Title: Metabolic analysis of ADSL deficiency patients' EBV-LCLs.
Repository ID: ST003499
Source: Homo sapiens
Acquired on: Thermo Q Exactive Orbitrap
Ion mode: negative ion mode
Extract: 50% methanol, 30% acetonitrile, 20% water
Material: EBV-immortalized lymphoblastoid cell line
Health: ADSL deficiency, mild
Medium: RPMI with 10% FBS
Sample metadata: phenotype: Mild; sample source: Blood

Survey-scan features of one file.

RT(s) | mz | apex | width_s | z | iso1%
407 | 189.077 | 9.1e4 | 45 | - | -
407 | 290.906 | 8.5e4 | 14 | - | -
407 | 174.947 | 7.9e4 | 10 | - | -
407 | 419.934 | 7.9e4 | 15 | - | -
407 | 307.167 | 7.9e4 | 16 | - | -
407 | 502.633 | 7.0e4 | 21 | - | -
407 | 156.866 | 5.7e4 | 6 | - | -
408 | 232.925 | 6.2e5 | 15 | - | -
408 | 287.912 | 3.1e5 | 20 | - | -
408 | 152.884 | 2.8e5 | 29 | - | -
408 | 268.902 | 2.0e5 | 25 | - | -
408 | 233.924 | 1.1e5 | 15 | - | -
408 | 346.879 | 9.6e4 | 13 | - | -
408 | 330.919 | 9.0e4 | 10 | - | -
408 | 197.093 | 7.5e4 | 14 | - | -
408 | 80.975 | 7.1e4 | 20 | - | -
408 | 102.020 | 6.0e4 | 35 | - | -
408 | 477.892 | 4.9e4 | 8 | - | -
409 | 196.065 | 1.4e5 | 26 | - | -
409 | 304.016 | 1.3e5 | 30 | - | -
409 | 252.884 | 1.2e5 | 30 | - | -
409 | 212.839 | 1.2e5 | 29 | - | -
409 | 421.931 | 1.0e5 | 28 | - | -
409 | 139.015 | 9.3e4 | 15 | - | -
409 | 178.054 | 9.0e4 | 28 | - | -
409 | 310.902 | 7.7e4 | 15 | - | -
409 | 120.949 | 7.7e4 | 25 | - | -
409 | 132.946 | 7.0e4 | 11 | - | -
409 | 183.103 | 6.4e4 | 95 | - | -
411 | 115.040 | 4.9e5 | 13 | - | -
411 | 132.954 | 4.5e5 | 26 | - | -
411 | 208.945 | 9.0e4 | 8 | - | -
411 | 231.088 | 6.7e4 | 11 | - | -
411 | 198.023 | 6.2e4 | 29 | - | -
411 | 181.062 | 5.7e4 | 30 | - | -
411 | 186.077 | 5.1e4 | 29 | - | -
411 | 245.103 | 4.9e4 | 10 | - | -
412 | 87.009 | 3.3e5 | 187 | - | -
412 | 361.975 | 8.7e4 | 26 | - | -
412 | 260.129 | 7.0e4 | 20 | - | -
412 | 162.041 | 5.3e4 | 7 | - | -
413 | 250.835 | 7.7e4 | 8 | - | -
414 | 176.826 | 2.7e5 | 14 | - | -
414 | 118.952 | 1.8e5 | 41 | - | -
414 | 154.037 | 1.0e5 | 62 | - | -
414 | 174.839 | 9.7e4 | 9 | - | -
414 | 109.041 | 5.9e4 | 8 | - | -
416 | 174.829 | 6.6e5 | 33 | - | -
416 | 123.116 | 5.2e4 | 23 | - | -
417 | 214.783 | 1.3e5 | 8 | - | -
417 | 198.892 | 1.1e5 | 8 | - | -
417 | 216.781 | 9.1e4 | 11 | - | -
417 | 168.078 | 8.7e4 | 16 | - | -
417 | 224.013 | 8.4e4 | 13 | - | -
417 | 200.889 | 7.2e4 | 6 | - | -
417 | 212.786 | 5.5e4 | 9 | - | -
418 | 180.926 | 1.5e5 | 11 | - | -
418 | 246.898 | 9.4e4 | 8 | - | -
418 | 175.826 | 6.2e4 | 6 | - | -
418 | 158.944 | 5.7e4 | 14 | - | -
419 | 213.784 | 1.7e5 | 8 | - | -
419 | 215.782 | 1.1e5 | 6 | - | -
419 | 211.786 | 1.1e5 | 6 | - | -
419 | 286.891 | 7.5e4 | 9 | - | -
421 | 115.040 | 4.5e5 | 14 | - | -
421 | 245.043 | 9.7e4 | 30 | - | -
421 | 182.923 | 5.4e4 | 9 | - | -
422 | 216.036 | 3.9e5 | 26 | 1 | 12
422 | 219.167 | 9.9e4 | 15 | - | -
423 | 76.970 | 3.2e5 | 24 | - | -
423 | 219.186 | 1.2e5 | 13 | - | -
423 | 123.057 | 1.2e5 | 163 | - | -
423 | 114.936 | 7.5e4 | 6 | - | -
424 | 219.190 | 5.7e4 | 16 | - | -
424 | 156.078 | 5.0e4 | 23 | - | -
426 | 78.919 | 1.7e5 | 21 | - | -
426 | 221.800 | 1.2e5 | 24 | - | -
426 | 139.985 | 9.0e4 | 16 | - | -
426 | 243.062 | 8.3e4 | 18 | - | -
427 | 111.020 | 6.4e5 | 24 | - | -
427 | 125.900 | 4.3e5 | 42 | - | -
427 | 223.798 | 1.6e5 | 22 | - | -
428 | 102.056 | 6.3e5 | 10 | - | -
428 | 103.999 | 5.1e5 | 8 | - | -
428 | 225.796 | 7.1e4 | 24 | - | -
429 | 187.109 | 7.9e4 | 20 | - | -
429 | 153.017 | 7.0e4 | 23 | - | -
429 | 72.993 | 5.3e4 | 41 | - | -
429 | 181.029 | 4.8e4 | 29 | - | -
431 | 80.012 | 3.9e5 | 21 | - | -
431 | 143.035 | 2.3e5 | 41 | - | -
431 | 114.936 | 8.4e4 | 5 | - | -
432 | 98.025 | 4.2e5 | 70 | - | -
432 | 96.977 | 3.4e5 | 39 | - | -
432 | 127.897 | 1.9e5 | 181 | - | -
432 | 219.209 | 5.6e4 | 38 | - | -
432 | 210.114 | 5.2e4 | 52 | - | -
432 | 245.103 | 4.9e4 | 20 | - | -
433 | 113.025 | 3.7e5 | 30 | - | -
433 | 119.035 | 1.6e5 | 48 | - | -
